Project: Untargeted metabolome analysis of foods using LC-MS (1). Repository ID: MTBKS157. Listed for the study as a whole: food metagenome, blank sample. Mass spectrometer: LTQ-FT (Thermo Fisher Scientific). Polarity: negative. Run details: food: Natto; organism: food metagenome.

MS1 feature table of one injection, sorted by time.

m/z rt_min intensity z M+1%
690.311 50.81 2.0e5 2 67
865.542 50.81 1.1e5 1 42
409.078 50.81 6.9e4 - -
669.306 50.81 6.1e4 2 64
533.130 50.84 1.9e5 1 27
829.351 50.88 7.8e4 1 44
772.258 50.91 7.5e4 1 35
1117.547 50.94 1.5e5 1 72
809.288 50.94 1.2e5 1 36
943.493 50.97 5.7e4 1 53
721.311 51.06 7.9e4 2 55
690.560 51.06 7.9e4 - -
1170.559 51.09 1.3e5 2 97
1272.591 51.09 1.2e5 2 132
1105.547 51.09 8.2e4 1 52
1036.408 51.12 1.3e5 1 55
990.403 51.12 8.5e4 1 60
690.546 51.12 7.6e4 - -
941.368 51.12 7.3e4 2 101
613.820 51.12 7.0e4 - -
789.190 51.12 5.7e4 - -
1148.060 51.15 2.5e5 2 200
839.335 51.15 1.5e5 2 81
1354.625 51.15 8.5e4 1 20
1151.552 51.17 1.5e5 1 68
731.231 51.17 7.1e4 1 35
1005.530 51.20 1.8e5 1 47
959.524 51.20 1.0e5 1 52
690.569 51.20 7.8e4 - -
1165.568 51.20 7.5e4 1 63
1176.549 51.20 7.3e4 1 58
613.840 51.20 6.5e4 - -
766.364 51.20 6.2e4 1 35
640.303 51.20 6.0e4 2 64
1146.539 51.25 7.5e4 - -
1124.644 51.28 1.5e5 1 65
895.493 51.28 1.1e5 2 90
832.466 51.28 8.7e4 1 43
1183.587 51.31 6.9e4 2 130
503.324 51.34 1.0e5 1 26
588.377 51.34 8.6e4 1 30
609.302 51.40 3.0e5 2 72
560.288 51.40 2.0e5 1 33
791.268 51.40 6.0e4 1 47
661.308 51.46 8.3e4 2 73
1135.558 51.49 2.2e5 1 61
1277.623 51.49 7.8e4 1 67
1349.606 51.52 1.3e5 1 76
1003.478 51.52 1.1e5 1 54
697.300 51.52 9.6e4 2 72
1305.616 51.54 1.0e5 1 70
827.335 51.57 1.1e5 1 47
727.311 51.60 1.2e5 2 55
731.231 51.60 7.3e4 1 33
989.499 51.63 2.7e5 1 55
1409.627 51.63 1.6e5 1 77
675.306 51.70 2.1e5 2 57
817.372 51.70 1.5e5 1 43
531.115 51.70 1.1e5 1 28
1030.520 51.74 9.5e4 2 107
558.269 51.77 2.2e5 - -
658.214 51.77 1.7e5 1 29
1235.587 51.77 7.8e4 1 36
1118.049 51.77 7.4e4 1 78
1335.625 51.81 2.5e5 1 70
872.875 51.81 1.4e5 2 76
1226.587 51.81 1.3e5 2 154
589.267 51.81 7.6e4 1 34
1110.558 51.81 7.5e4 2 106
1103.568 51.81 5.6e4 1 74
995.356 51.84 3.0e5 1 43
690.311 51.84 2.7e5 2 66
1257.418 51.84 1.1e5 1 71
1153.559 51.84 7.0e4 2 135
690.564 51.87 6.1e4 - -
683.303 51.90 6.1e4 2 76
617.282 51.94 2.5e5 2 68
1133.542 51.94 8.3e4 1 59
1234.584 51.94 7.9e4 2 123
1033.488 51.97 1.4e5 1 54
1293.617 51.97 1.3e5 1 50
669.305 51.97 8.4e4 2 59
745.247 51.97 6.1e4 1 36
388.188 51.97 6.1e4 1 21
1270.594 52.00 1.8e5 2 149
1343.622 52.00 9.8e4 2 145
989.913 52.00 7.8e4 2 123
1393.629 52.00 7.3e4 1 72
1322.615 52.00 7.1e4 2 97
1351.554 52.09 1.5e5 1 86
769.365 52.09 8.0e4 1 44
1374.622 52.12 6.5e4 2 123
613.857 52.12 6.2e4 - -
1351.954 52.16 8.0e4 1 59
721.310 52.19 2.5e5 2 71
654.299 52.19 7.7e4 2 60
741.333 52.23 1.9e5 1 38
690.557 52.26 7.6e4 - -
613.829 52.26 7.4e4 - -
789.210 52.26 6.0e4 - -
602.393 52.29 2.4e5 1 34
1012.594 52.29 2.2e5 1 51
1132.551 52.32 1.1e5 2 138
690.571 52.32 7.1e4 - -
613.844 52.32 6.2e4 - -
943.492 52.35 8.6e4 1 52
913.482 52.38 2.0e5 1 47
912.365 52.38 1.2e5 2 97
806.252 52.38 6.8e4 1 36
1397.623 52.38 6.7e4 - -
613.816 52.38 6.3e4 - -
690.542 52.38 6.2e4 - -
1019.508 52.40 1.6e5 1 51
813.465 52.40 8.3e4 1 44
653.461 52.40 7.0e4 1 38
337.123 52.43 2.8e5 1 13
673.430 52.43 9.4e4 1 38
1159.558 52.43 9.0e4 - -
1035.968 52.43 7.2e4 2 91
447.224 52.46 9.8e4 1 24
811.239 52.46 6.2e4 1 38
661.266 52.49 9.1e4 1 31
1058.449 52.49 7.2e4 1 63
1270.596 52.52 1.2e5 2 143
1194.434 52.52 1.1e5 1 67
1441.641 52.52 6.9e4 1 79
662.188 52.55 1.2e5 1 32
1190.070 52.58 1.9e5 1 42
831.338 52.58 1.4e5 2 81
1189.524 52.58 7.5e4 1 75
448.292 52.58 7.4e4 1 23
617.281 52.62 2.1e5 2 63
404.219 52.62 9.5e4 1 26
727.354 52.62 8.9e4 1 34
565.251 52.62 7.9e4 1 21
1262.598 52.62 6.6e4 2 150
568.409 52.62 6.2e4 1 26
1451.636 52.66 7.3e4 1 84
1291.600 52.69 6.8e4 2 104
649.288 52.69 6.0e4 1 39
904.367 52.69 5.8e4 2 115
767.349 52.72 8.0e4 1 39
661.307 52.72 7.6e4 2 67
669.242 52.72 5.6e4 - -
719.313 52.79 2.5e5 2 73
1394.130 52.82 1.1e5 1 48
613.816 52.85 6.4e4 - -
713.313 52.88 1.9e5 2 73
1364.626 52.88 1.6e5 2 145
667.476 52.88 9.7e4 1 32
416.265 52.88 8.5e4 1 24
667.307 52.92 3.1e5 2 70
1336.125 52.92 2.3e5 2 137
885.510 52.92 1.3e5 1 43
1381.628 52.96 8.6e4 1 73
957.507 52.96 6.8e4 1 52
683.302 53.00 2.4e5 2 70
602.393 53.00 1.1e5 1 34
660.300 53.00 8.9e4 2 59
1105.546 53.03 1.3e5 1 59
669.305 53.07 1.3e5 2 66
1190.571 53.07 5.6e4 - -
414.250 53.11 1.2e5 1 25
1321.610 53.11 1.2e5 1 60
1119.562 53.11 8.1e4 1 58
757.357 53.11 7.6e4 1 43
727.310 53.14 3.1e5 2 72
704.308 53.14 2.0e5 2 73
1293.616 53.14 6.6e4 1 80
602.277 53.14 6.2e4 2 63
860.414 53.17 2.5e5 1 53
628.204 53.17 1.6e5 1 30
1455.630 53.17 1.6e5 1 69
542.335 53.17 1.5e5 1 30
1409.625 53.17 1.1e5 1 93
578.355 53.17 7.2e4 - -
794.467 53.26 6.7e4 1 30
668.316 53.31 1.8e5 1 30
1463.954 53.31 1.7e5 1 69
1012.406 53.31 1.1e5 1 64
645.313 53.31 1.1e5 1 23
1451.638 53.31 6.4e4 1 69
1213.702 53.34 7.1e4 1 62
634.287 53.37 1.8e5 1 20
1337.642 53.37 8.4e4 1 60
1291.636 53.37 8.1e4 - -
1393.555 53.37 7.5e4 1 76
690.595 53.37 7.3e4 - -
1342.635 53.37 6.5e4 2 125
613.865 53.37 6.4e4 - -
956.373 53.40 2.5e5 2 110
1439.636 53.40 2.0e5 1 71
668.818 53.40 1.2e5 2 48
645.815 53.40 6.3e4 - -
1170.430 53.44 3.1e5 2 125
674.246 53.44 1.8e5 1 35
882.372 53.44 1.3e5 2 98
1407.489 53.44 1.1e5 2 159
1107.402 53.47 1.8e5 1 70
416.266 53.47 1.1e5 1 23
690.565 53.47 7.6e4 - -
613.837 53.47 7.2e4 - -
789.212 53.47 5.8e4 - -
661.266 53.50 1.3e5 1 32
589.252 53.50 1.2e5 1 25
269.046 53.54 2.1e5 1 14
1018.389 53.54 1.1e5 2 106
1241.591 53.54 9.5e4 2 150
1301.564 53.54 8.5e4 1 71
690.580 53.54 8.3e4 - -
613.850 53.54 8.2e4 - -
789.231 53.54 6.2e4 - -
827.444 53.57 1.5e5 1 38
1068.399 53.57 1.0e5 2 106
844.316 53.57 6.9e4 1 28
804.332 53.57 6.8e4 2 54
831.338 53.60 2.9e5 2 83
1363.624 53.60 5.9e4 - -
1291.602 53.63 1.8e5 2 145
854.341 53.63 7.2e4 2 84
1190.070 53.66 2.0e5 1 26
1140.564 53.66 1.0e5 1 23
946.470 53.66 1.0e5 1 51
1283.604 53.68 1.3e5 2 141
842.468 53.68 6.2e4 1 58
769.365 53.71 5.9e4 1 37
594.279 53.74 8.4e4 - -
711.316 53.74 8.1e4 2 69
1233.596 53.74 6.4e4 2 114
1090.054 53.74 6.3e4 1 29
1141.066 53.74 5.6e4 - -
811.376 53.78 2.3e5 1 44
727.272 53.78 8.7e4 1 42
765.371 53.78 5.7e4 1 47
725.339 53.81 2.2e5 1 35
685.141 53.81 9.9e4 1 35
641.318 53.81 7.2e4 1 37
628.204 53.88 1.0e5 1 35
1197.583 53.88 9.0e4 2 138
1306.119 53.88 6.6e4 - -
647.272 53.92 7.4e4 1 34
652.302 53.96 2.2e5 2 56
1139.560 53.99 1.1e5 2 116
889.363 53.99 8.1e4 2 87
894.399 53.99 6.3e4 1 49
973.503 54.03 3.0e5 1 53
428.266 54.05 7.0e4 1 34
715.236 54.05 6.6e4 1 33
1073.558 54.05 6.2e4 - -
1305.616 54.09 2.2e5 1 68
582.424 54.09 1.1e5 1 31
615.246 54.17 1.1e5 1 30
649.288 54.17 8.2e4 1 39
1363.623 54.21 1.4e5 1 65
1191.652 54.21 1.1e5 1 77
1377.638 54.28 3.0e5 1 72
895.368 54.28 2.3e5 1 45
1159.558 54.31 2.4e5 1 73
653.310 54.31 1.9e5 2 70
719.314 54.31 1.3e5 2 71
1167.573 54.31 1.3e5 2 111
918.407 54.31 1.2e5 1 50
630.308 54.31 1.0e5 2 64
1307.632 54.31 9.4e4 1 67
1378.141 54.31 7.1e4 1 47
602.277 54.34 1.4e5 2 65
1125.682 54.34 1.4e5 1 53
681.492 54.34 1.2e5 1 35
1058.533 54.34 6.6e4 2 103
1176.071 54.34 5.8e4 - -
785.361 54.37 5.8e4 1 44
1225.597 54.40 7.3e4 2 152
1261.626 54.40 5.9e4 1 61
1074.041 54.44 1.6e5 1 30
1074.541 54.44 9.4e4 - -
430.281 54.48 1.0e5 1 23
1174.564 54.48 9.4e4 2 128
790.358 54.48 8.0e4 1 40
807.263 54.54 1.8e5 1 38
547.219 54.54 1.2e5 1 34
1212.567 54.65 1.8e5 2 140
1268.595 54.65 1.7e5 2 139
1017.493 54.65 1.4e5 1 53
1290.590 54.65 9.9e4 2 102
1347.624 54.65 7.9e4 1 62
1073.559 54.69 1.6e5 1 63
1059.541 54.69 6.8e4 1 57
690.562 54.72 6.7e4 - -
613.831 54.72 6.3e4 - -
809.361 54.76 1.4e5 1 47
1015.478 54.76 7.3e4 1 54
1391.615 54.76 5.8e4 1 87
1233.594 54.79 2.1e5 2 134
1292.043 54.79 7.6e4 - -
763.355 54.79 5.7e4 1 45
794.337 54.82 2.0e5 1 36
1073.538 54.84 2.7e5 1 76
1075.043 54.84 9.5e4 - -
1103.487 54.84 8.3e4 1 71
943.493 54.88 8.5e4 1 54
1393.558 54.92 8.7e4 1 78
1074.040 54.96 3.1e5 - -
725.340 54.96 1.3e5 1 36
428.266 54.96 6.0e4 1 27
1247.574 54.99 1.0e5 1 70
681.493 55.03 2.7e5 1 33
1102.540 55.03 7.7e4 2 134
625.304 55.03 5.9e4 1 33
993.486 55.06 1.8e5 1 49
696.312 55.06 9.6e4 - -
678.372 55.06 7.6e4 1 27
430.282 55.09 8.0e4 1 23
1003.475 55.13 1.7e5 1 63
1003.457 55.13 9.6e4 1 65
1135.558 55.13 6.6e4 1 58
1397.646 55.22 6.4e4 1 27
1416.635 55.25 1.9e5 2 152
1370.632 55.25 8.3e4 2 140
783.345 55.25 5.8e4 1 40
1058.533 55.32 9.3e4 2 103
973.504 55.32 6.6e4 1 60
927.497 55.36 1.5e5 1 55
1160.059 55.39 1.2e5 1 93
579.274 55.42 8.1e4 - -
719.314 55.45 2.1e5 2 80
602.276 55.45 1.7e5 2 60
1335.626 55.45 7.6e4 1 65
1018.915 55.58 1.2e5 2 124
1385.635 55.58 9.4e4 2 142
901.878 55.58 9.2e4 2 99
1195.568 55.58 7.1e4 2 110
681.492 55.58 7.0e4 - -
1312.605 55.61 1.3e5 2 124
1019.918 55.61 9.1e4 1 17
618.220 55.64 9.9e4 1 26
1363.625 55.64 7.0e4 1 98
1010.918 55.67 8.4e4 2 124
638.287 55.67 6.8e4 2 59
937.889 55.71 2.1e5 2 101
811.449 55.71 9.0e4 1 46
1378.141 55.71 6.9e4 - -
1391.617 55.71 6.5e4 1 80
741.288 55.75 1.9e5 1 34
1119.563 55.75 1.2e5 1 60
1304.609 55.75 1.1e5 2 116
1232.082 55.79 1.1e5 - -
1089.551 55.82 1.9e5 1 56
1133.579 55.82 7.7e4 1 50
253.051 55.85 1.3e5 - -
723.323 55.85 1.1e5 1 34
1077.515 55.85 6.5e4 1 47
1497.643 55.88 1.6e5 1 75
1047.920 55.88 5.6e4 2 122
715.476 55.94 1.6e5 1 37
748.316 55.94 1.3e5 2 68
1451.635 55.97 1.3e5 1 86
987.482 56.03 5.6e4 1 40
1378.140 56.06 1.3e5 1 48
1144.499 56.06 1.1e5 1 66
1319.630 56.16 1.1e5 1 84
1003.513 56.16 8.7e4 1 49
1485.633 56.16 8.4e4 1 77
1181.555 56.16 7.0e4 - -
1363.622 56.20 1.0e5 1 77
1019.509 56.20 6.0e4 1 51
604.245 56.23 2.6e5 1 28
678.183 56.23 1.8e5 1 46
1385.636 56.23 1.2e5 2 117
1079.539 56.26 9.9e4 2 126
1232.079 56.30 7.1e4 - -
1312.605 56.33 2.7e5 2 147
1151.510 56.37 2.6e5 1 63
1249.567 56.37 1.6e5 2 144
741.288 56.37 1.2e5 1 43
1233.584 56.41 1.7e5 1 25
1393.565 56.41 1.4e5 - -
1297.601 56.41 7.6e4 2 146
1141.480 56.41 6.8e4 1 55
775.272 56.44 5.7e4 1 44
696.310 56.48 1.2e5 - -
1481.648 56.55 1.2e5 1 79
1414.639 56.55 9.7e4 2 159
646.215 56.55 6.0e4 1 27
1201.568 56.62 1.8e5 1 57
715.477 56.62 9.0e4 1 42
1182.560 56.66 9.4e4 2 142
971.488 56.70 2.1e5 1 50
897.487 56.70 1.2e5 1 51
743.267 56.73 1.5e5 1 39
844.556 56.77 1.4e5 1 40
955.492 56.88 8.9e4 1 50
586.287 56.88 6.5e4 1 25
604.245 56.98 3.0e5 1 25
1318.605 57.02 6.5e4 2 124
1094.543 57.09 3.1e5 2 124
857.455 57.09 2.3e5 1 42
644.198 57.09 1.5e5 1 26
1006.508 57.09 1.2e5 2 100
711.316 57.13 1.9e5 - -
1377.638 57.13 1.8e5 2 98
